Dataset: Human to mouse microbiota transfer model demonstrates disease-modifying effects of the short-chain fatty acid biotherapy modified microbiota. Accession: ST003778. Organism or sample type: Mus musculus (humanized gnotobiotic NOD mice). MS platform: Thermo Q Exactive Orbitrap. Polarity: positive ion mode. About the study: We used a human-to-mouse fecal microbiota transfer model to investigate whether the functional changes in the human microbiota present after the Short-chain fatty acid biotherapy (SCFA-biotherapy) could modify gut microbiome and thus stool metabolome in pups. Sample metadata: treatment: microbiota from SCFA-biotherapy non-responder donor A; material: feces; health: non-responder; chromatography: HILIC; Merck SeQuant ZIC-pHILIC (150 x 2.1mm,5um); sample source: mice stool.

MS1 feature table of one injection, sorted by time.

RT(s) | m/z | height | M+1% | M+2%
199 | 806.570 | 1.5e6 | - | -
199 | 511.304 | 1.5e6 | - | -
199 | 784.586 | 1.3e6 | 50 | -
199 | 496.312 | 1.1e6 | - | -
200 | 385.347 | 2.8e6 | 31 | -
200 | 413.378 | 2.5e6 | - | -
200 | 165.091 | 1.8e6 | - | -
200 | 427.322 | 1.6e6 | - | -
200 | 977.554 | 1.4e6 | 58 | -
200 | 497.324 | 1.2e6 | 44 | -
200 | 425.378 | 1.0e6 | 38 | -
201 | 427.358 | 4.8e6 | - | -
201 | 732.560 | 1.5e6 | - | -
201 | 460.347 | 1.5e6 | - | -
201 | 559.387 | 1.4e6 | - | -
201 | 759.574 | 1.3e6 | - | -
201 | 493.294 | 1.1e6 | - | -
201 | 449.364 | 1.0e6 | - | -
202 | 466.390 | 3.7e6 | 31 | -
202 | 464.381 | 2.0e6 | - | -
202 | 912.533 | 1.6e6 | 49 | -
202 | 642.496 | 1.0e6 | - | -
203 | 357.301 | 3.7e6 | 20 | -
203 | 377.268 | 3.6e6 | - | -
203 | 479.374 | 3.5e6 | - | -
203 | 495.309 | 3.2e6 | - | -
203 | 538.290 | 1.9e6 | - | -
203 | 401.342 | 1.9e6 | - | -
203 | 469.294 | 1.8e6 | - | -
203 | 455.279 | 1.8e6 | - | -
203 | 467.277 | 1.1e6 | - | -
204 | 736.590 | 4.3e6 | 46 | 29
204 | 362.270 | 3.4e6 | 23 | -
204 | 403.285 | 2.8e6 | - | -
204 | 394.295 | 2.5e6 | 38 | -
204 | 383.332 | 1.9e6 | - | -
204 | 428.361 | 1.8e6 | - | -
204 | 447.348 | 1.4e6 | - | -
204 | 853.493 | 1.4e6 | - | -
204 | 452.374 | 1.2e6 | - | -
205 | 327.233 | 4.4e6 | 18 | -
205 | 535.272 | 4.1e6 | - | -
205 | 459.348 | 2.8e6 | - | -
205 | 431.353 | 2.5e6 | - | -
205 | 443.353 | 2.4e6 | - | -
205 | 680.518 | 2.0e6 | - | -
205 | 551.266 | 1.5e6 | - | -
205 | 364.286 | 1.3e6 | - | -
205 | 664.497 | 1.1e6 | - | -
206 | 422.328 | 2.7e6 | - | -
206 | 245.227 | 2.6e6 | - | -
206 | 378.266 | 2.0e6 | - | -
206 | 573.403 | 2.0e6 | - | -
206 | 733.574 | 1.7e6 | - | -
206 | 462.363 | 1.5e6 | - | -
206 | 423.328 | 1.5e6 | - | -
206 | 413.343 | 1.3e6 | - | -
206 | 441.302 | 1.2e6 | - | -
206 | 425.343 | 1.1e6 | - | -
206 | 425.306 | 1.1e6 | - | -
206 | 284.267 | 1.0e6 | - | -
206 | 181.159 | 1.0e6 | - | -
207 | 318.301 | 4.5e6 | - | -
207 | 461.363 | 2.4e6 | - | -
207 | 396.312 | 2.2e6 | - | -
207 | 329.250 | 1.8e6 | - | -
207 | 389.309 | 1.6e6 | - | -
207 | 345.244 | 1.5e6 | - | -
207 | 339.290 | 1.4e6 | - | -
207 | 947.533 | 1.4e6 | 38 | -
207 | 379.284 | 1.4e6 | - | -
207 | 417.337 | 1.3e6 | - | -
207 | 476.341 | 1.2e6 | - | -
207 | 455.316 | 1.2e6 | - | -
207 | 695.307 | 1.1e6 | - | -
207 | 415.322 | 1.0e6 | - | -
207 | 288.254 | 1.8e6 | - | -
207 | 436.307 | 1.6e6 | - | -
207 | 480.376 | 1.4e6 | - | -
207 | 854.498 | 1.1e6 | - | -
207 | 681.483 | 1.1e6 | - | -
207 | 493.353 | 1.0e6 | - | -
208 | 352.257 | 2.4e6 | - | -
208 | 471.273 | 1.8e6 | - | -
208 | 870.521 | 1.5e6 | - | -
208 | 259.206 | 1.4e6 | - | -
208 | 570.339 | 1.2e6 | - | -
209 | 315.272 | 2.8e6 | - | -
209 | 294.215 | 1.8e6 | - | -
209 | 301.216 | 1.4e6 | - | -
209 | 419.243 | 1.1e6 | - | -
210 | 319.227 | 1.5e6 | - | -
210 | 335.258 | 1.3e6 | - | -
210 | 614.308 | 1.2e6 | - | -
210 | 522.260 | 1.2e6 | - | -
210 | 491.333 | 1.0e6 | - | -
210 | 265.253 | 1.0e6 | - | -
211 | 537.287 | 5.2e6 | - | -
211 | 324.290 | 5.0e6 | - | -
211 | 283.264 | 4.9e6 | - | -
211 | 485.288 | 2.2e6 | - | -
211 | 317.288 | 2.1e6 | - | -
211 | 579.318 | 2.0e6 | - | -
211 | 343.228 | 1.9e6 | - | -
211 | 477.358 | 1.6e6 | - | -
211 | 380.281 | 1.5e6 | - | -
211 | 326.306 | 1.5e6 | - | -
211 | 151.076 | 1.4e6 | - | -
211 | 317.211 | 1.2e6 | - | -
211 | 95.086 | 1.1e6 | - | -
211 | 457.297 | 1.1e6 | - | -
212 | 371.279 | 2.8e6 | - | -
212 | 569.336 | 2.2e6 | - | -
212 | 525.309 | 2.0e6 | - | -
212 | 475.342 | 1.6e6 | - | -
212 | 401.269 | 1.3e6 | - | -
212 | 473.327 | 1.3e6 | - | -
212 | 375.252 | 1.2e6 | - | -
212 | 411.327 | 1.1e6 | - | -
212 | 297.208 | 1.0e6 | - | -
213 | 271.228 | 2.4e6 | - | -
213 | 199.170 | 2.1e6 | - | -
213 | 269.212 | 1.5e6 | - | -
213 | 393.286 | 1.4e6 | - | -
214 | 386.291 | 2.5e6 | 32 | -
214 | 946.529 | 2.3e6 | - | -
214 | 256.264 | 1.5e6 | - | -
214 | 405.302 | 1.3e6 | - | -
214 | 561.366 | 1.3e6 | - | -
214 | 298.274 | 1.3e6 | - | -
214 | 296.259 | 1.2e6 | - | -
214 | 179.144 | 1.1e6 | - | -
214 | 542.407 | 1.1e6 | - | -
214 | 524.277 | 1.1e6 | - | -
214 | 249.186 | 1.1e6 | - | -
215 | 367.248 | 1.9e6 | 26 | -
215 | 526.313 | 1.7e6 | - | -
215 | 325.294 | 1.4e6 | - | -
215 | 567.320 | 1.4e6 | - | -
215 | 441.338 | 1.3e6 | - | -
215 | 495.368 | 1.3e6 | - | -
215 | 445.333 | 1.0e6 | - | -
215 | 349.238 | 1.0e6 | - | -
216 | 275.201 | 2.5e6 | - | -
216 | 567.281 | 1.2e6 | - | -
216 | 431.314 | 1.1e6 | - | -
216 | 508.368 | 1.1e6 | - | -
216 | 417.299 | 1.0e6 | - | -
216 | 311.222 | 4.0e6 | 20 | -
216 | 328.250 | 4.0e6 | - | -
216 | 510.271 | 1.7e6 | - | -
216 | 502.352 | 1.1e6 | - | -
216 | 555.319 | 1.1e6 | - | -
217 | 369.264 | 4.2e6 | - | -
217 | 543.282 | 3.8e6 | 31 | -
217 | 173.118 | 2.1e6 | - | -
217 | 314.242 | 1.6e6 | - | -
217 | 109.101 | 1.6e6 | - | -
217 | 584.324 | 1.5e6 | 49 | -
217 | 415.212 | 1.4e6 | - | -
217 | 702.408 | 1.4e6 | - | -
217 | 660.504 | 1.4e6 | 43 | -
217 | 165.128 | 1.2e6 | - | -
218 | 547.350 | 3.0e6 | 46 | -
218 | 460.244 | 2.6e6 | - | -
218 | 123.117 | 2.5e6 | - | -
218 | 555.281 | 2.5e6 | 34 | -
218 | 514.292 | 2.4e6 | 47 | -
218 | 351.231 | 1.3e6 | - | -
218 | 459.313 | 1.2e6 | - | -
218 | 494.352 | 1.2e6 | - | -
218 | 334.296 | 1.1e6 | - | -
218 | 527.287 | 1.1e6 | - | -
219 | 223.170 | 1.8e6 | - | -
219 | 335.222 | 1.6e6 | - | -
219 | 599.342 | 1.4e6 | - | -
219 | 353.209 | 1.3e6 | - | -
219 | 461.328 | 1.0e6 | - | -
220 | 261.222 | 5.0e6 | 26 | -
220 | 337.237 | 3.2e6 | - | -
220 | 155.107 | 1.9e6 | - | -
220 | 149.024 | 1.6e6 | - | -
220 | 568.338 | 1.5e6 | - | -
220 | 501.307 | 1.5e6 | - | -
220 | 259.191 | 1.2e6 | - | -
221 | 394.260 | 1.3e6 | - | -
221 | 517.302 | 1.0e6 | - | -
222 | 557.297 | 2.5e6 | 48 | -
222 | 488.241 | 2.1e6 | - | -
222 | 361.238 | 1.6e6 | - | -
222 | 512.361 | 1.3e6 | - | -
222 | 295.192 | 1.2e6 | - | -
222 | 280.264 | 1.1e6 | - | -
222 | 530.370 | 1.1e6 | - | -
223 | 236.113 | 4.9e6 | - | -
223 | 404.303 | 2.5e6 | - | -
223 | 305.250 | 1.8e6 | - | -
223 | 498.284 | 1.5e6 | - | -
223 | 177.055 | 1.3e6 | - | -
223 | 283.227 | 1.3e6 | - | -
223 | 402.286 | 1.2e6 | - | -
224 | 159.066 | 1.4e6 | - | -
224 | 563.309 | 1.1e6 | - | -
224 | 223.097 | 1.0e6 | - | -
225 | 392.254 | 1.2e6 | - | -
225 | 243.211 | 1.0e6 | - | -
226 | 550.342 | 2.2e6 | - | -
226 | 307.264 | 1.9e6 | - | -
226 | 396.275 | 1.6e6 | - | -
226 | 615.341 | 1.3e6 | - | -
226 | 344.243 | 1.2e6 | - | -
226 | 149.133 | 1.1e6 | - | -
226 | 317.270 | 3.8e6 | 21 | -
226 | 541.266 | 3.5e6 | - | -
226 | 287.222 | 2.7e6 | 23 | -
226 | 484.268 | 2.6e6 | - | -
226 | 319.191 | 1.7e6 | - | -
226 | 308.223 | 1.2e6 | - | -
226 | 307.191 | 1.2e6 | - | -
226 | 514.374 | 1.2e6 | - | -
226 | 251.201 | 1.2e6 | - | -
226 | 511.255 | 1.1e6 | - | -
226 | 265.181 | 1.1e6 | - | -
227 | 326.233 | 3.2e6 | - | -
227 | 633.353 | 2.1e6 | - | -
227 | 300.290 | 1.6e6 | - | -
227 | 558.401 | 1.0e6 | - | -
229 | 462.260 | 4.6e6 | 30 | -
230 | 358.271 | 1.7e6 | - | -
230 | 542.271 | 1.2e6 | - | -
231 | 158.154 | 2.7e6 | - | -
231 | 647.510 | 1.7e6 | - | -
233 | 489.309 | 4.9e6 | - | -
233 | 325.274 | 2.2e6 | - | -
234 | 587.306 | 1.9e6 | - | -
235 | 525.272 | 2.6e6 | 35 | -
235 | 321.243 | 1.8e6 | - | -
235 | 443.320 | 1.8e6 | - | -
235 | 341.211 | 1.3e6 | - | -
235 | 287.198 | 1.1e6 | - | -
235 | 553.340 | 1.1e6 | - | -
235 | 525.377 | 2.5e6 | - | -
235 | 378.238 | 2.4e6 | - | -
235 | 303.231 | 1.9e6 | - | -
236 | 151.097 | 3.4e6 | - | -
236 | 228.196 | 3.2e6 | - | -
236 | 288.290 | 3.1e6 | 24 | -
236 | 286.275 | 1.3e6 | - | -
236 | 323.199 | 1.1e6 | - | -
237 | 133.086 | 1.5e6 | - | -
237 | 217.108 | 1.5e6 | - | -
237 | 429.307 | 1.2e6 | - | -
239 | 561.292 | 3.4e6 | 35 | -
240 | 392.219 | 4.1e6 | - | -
240 | 344.257 | 2.6e6 | 35 | -
240 | 289.238 | 2.2e6 | - | -
240 | 521.343 | 1.9e6 | - | -
240 | 316.155 | 1.6e6 | - | -
240 | 309.279 | 1.5e6 | - | -
240 | 503.288 | 1.3e6 | - | -
241 | 480.309 | 1.6e6 | - | -
241 | 544.343 | 1.2e6 | - | -
241 | 289.254 | 1.1e6 | - | -
241 | 397.179 | 1.0e6 | - | -
242 | 163.133 | 2.9e6 | - | -
242 | 478.292 | 2.2e6 | - | -
242 | 352.224 | 1.3e6 | - | -
242 | 343.285 | 1.2e6 | - | -
242 | 277.182 | 1.1e6 | - | -
242 | 235.170 | 1.1e6 | - | -
243 | 253.217 | 2.0e6 | - | -
243 | 374.230 | 1.9e6 | - | -
243 | 331.248 | 1.3e6 | - | -
243 | 316.322 | 1.3e6 | - | -
243 | 426.203 | 1.2e6 | - | -
244 | 341.269 | 1.8e6 | - | -
244 | 213.149 | 1.7e6 | - | -
244 | 284.295 | 1.4e6 | - | -
244 | 473.363 | 1.3e6 | - | -
244 | 285.183 | 1.1e6 | - | -
244 | 440.361 | 1.0e6 | - | -
245 | 339.254 | 2.3e6 | - | -
245 | 363.196 | 1.9e6 | - | -
245 | 337.213 | 1.7e6 | - | -
245 | 573.294 | 1.4e6 | - | -
245 | 492.235 | 2.8e6 | - | -
245 | 415.292 | 2.0e6 | - | -
245 | 264.181 | 1.3e6 | - | -
245 | 388.270 | 1.3e6 | - | -
245 | 503.337 | 1.2e6 | - | -
246 | 439.357 | 2.6e6 | - | -
247 | 229.144 | 4.7e6 | - | -
247 | 313.156 | 1.2e6 | - | -
247 | 424.280 | 1.1e6 | - | -
248 | 423.362 | 2.9e6 | - | -
248 | 471.347 | 2.1e6 | - | -
248 | 355.248 | 1.4e6 | - | -
248 | 414.260 | 1.4e6 | - | -
248 | 438.298 | 1.3e6 | - | -
248 | 510.351 | 1.3e6 | - | -
249 | 441.203 | 5.4e6 | - | -
249 | 478.255 | 2.1e6 | - | -
249 | 195.139 | 1.7e6 | - | -
249 | 555.314 | 1.4e6 | - | -
249 | 283.283 | 1.3e6 | - | -
249 | 456.299 | 1.1e6 | - | -
249 | 414.231 | 1.1e6 | - | -
249 | 480.344 | 1.0e6 | - | -
250 | 651.362 | 2.9e6 | - | -
250 | 377.232 | 2.2e6 | - | -
250 | 323.259 | 1.9e6 | - | -
250 | 334.267 | 1.3e6 | - | -
250 | 785.402 | 1.1e6 | - | -
250 | 452.274 | 1.1e6 | - | -
250 | 273.183 | 1.0e6 | - | -
251 | 346.259 | 3.8e6 | - | -
251 | 412.270 | 2.3e6 | - | -
251 | 599.374 | 2.1e6 | - | -
251 | 353.233 | 1.9e6 | - | -
251 | 427.266 | 1.7e6 | - | -
251 | 414.155 | 1.6e6 | - | -
251 | 357.264 | 1.5e6 | - | -
251 | 487.342 | 1.3e6 | - | -
251 | 387.274 | 1.3e6 | - | -
251 | 280.174 | 1.1e6 | - | -
251 | 828.511 | 1.1e6 | - | -
251 | 476.272 | 1.0e6 | - | -
252 | 423.315 | 3.0e6 | - | -
252 | 568.343 | 2.4e6 | - | -
252 | 362.210 | 1.2e6 | - | -
253 | 520.338 | 4.0e6 | - | -
253 | 624.448 | 1.9e6 | - | -
253 | 482.361 | 1.8e6 | - | -
253 | 244.191 | 1.6e6 | - | -
254 | 441.281 | 5.1e6 | - | -
254 | 459.383 | 1.9e6 | - | -
254 | 494.322 | 1.5e6 | - | -
254 | 700.425 | 1.8e6 | 50 | -
254 | 591.309 | 1.2e6 | - | -
255 | 410.290 | 2.4e6 | - | -
255 | 505.267 | 1.5e6 | - | -
255 | 652.364 | 1.4e6 | - | -
255 | 378.203 | 1.2e6 | - | -
256 | 376.224 | 3.1e6 | - | -
256 | 411.193 | 1.9e6 | - | -
256 | 448.292 | 1.1e6 | - | -
257 | 455.297 | 3.7e6 | - | -
258 | 385.213 | 1.9e6 | - | -
258 | 553.296 | 1.9e6 | - | -
258 | 315.195 | 1.1e6 | - | -
259 | 593.335 | 4.8e6 | - | -
259 | 407.206 | 1.4e6 | - | -
259 | 464.242 | 1.2e6 | - | -
259 | 422.290 | 1.2e6 | - | -
260 | 359.279 | 1.3e6 | - | -
261 | 533.332 | 5.1e6 | 31 | -
261 | 180.102 | 2.7e6 | - | -
261 | 330.240 | 2.5e6 | - | -
262 | 307.204 | 2.6e6 | - | -
262 | 594.337 | 2.0e6 | - | -
262 | 257.175 | 1.1e6 | - | -
262 | 521.299 | 1.1e6 | - | -
263 | 360.214 | 1.6e6 | - | -
263 | 313.177 | 1.2e6 | - | -
264 | 305.187 | 4.7e6 | 25 | -
264 | 442.205 | 1.6e6 | - | -
264 | 373.259 | 1.3e6 | - | -
264 | 519.282 | 1.2e6 | - | -
264 | 303.171 | 1.1e6 | - | -
265 | 361.295 | 1.8e6 | - | -
265 | 424.234 | 1.2e6 | - | -
265 | 420.275 | 1.1e6 | - | -
266 | 357.206 | 1.8e6 | - | -
266 | 591.316 | 1.8e6 | - | -
266 | 386.217 | 1.5e6 | - | -
266 | 413.173 | 1.3e6 | - | -
267 | 394.228 | 1.6e6 | - | -
267 | 483.332 | 1.1e6 | - | -
268 | 457.369 | 5.0e6 | - | -
268 | 406.225 | 1.1e6 | - | -
269 | 477.272 | 2.2e6 | - | -
269 | 430.281 | 1.8e6 | - | -
270 | 603.303 | 3.5e6 | 46 | -
270 | 285.182 | 1.7e6 | - | -
270 | 388.270 | 1.4e6 | - | -
270 | 387.257 | 1.1e6 | - | -
271 | 410.255 | 1.6e6 | - | -
272 | 455.351 | 2.6e6 | - | -
272 | 351.216 | 1.8e6 | - | -
272 | 458.373 | 1.6e6 | - | -
272 | 342.240 | 1.6e6 | - | -
272 | 333.207 | 1.3e6 | - | -
273 | 518.350 | 2.0e6 | - | -
273 | 437.302 | 1.5e6 | - | -
273 | 482.326 | 3.0e6 | - | -
273 | 442.282 | 2.9e6 | - | -
273 | 605.316 | 1.5e6 | - | -
273 | 253.071 | 1.4e6 | - | -
273 | 265.098 | 1.0e6 | - | -
274 | 395.243 | 1.9e6 | - | -
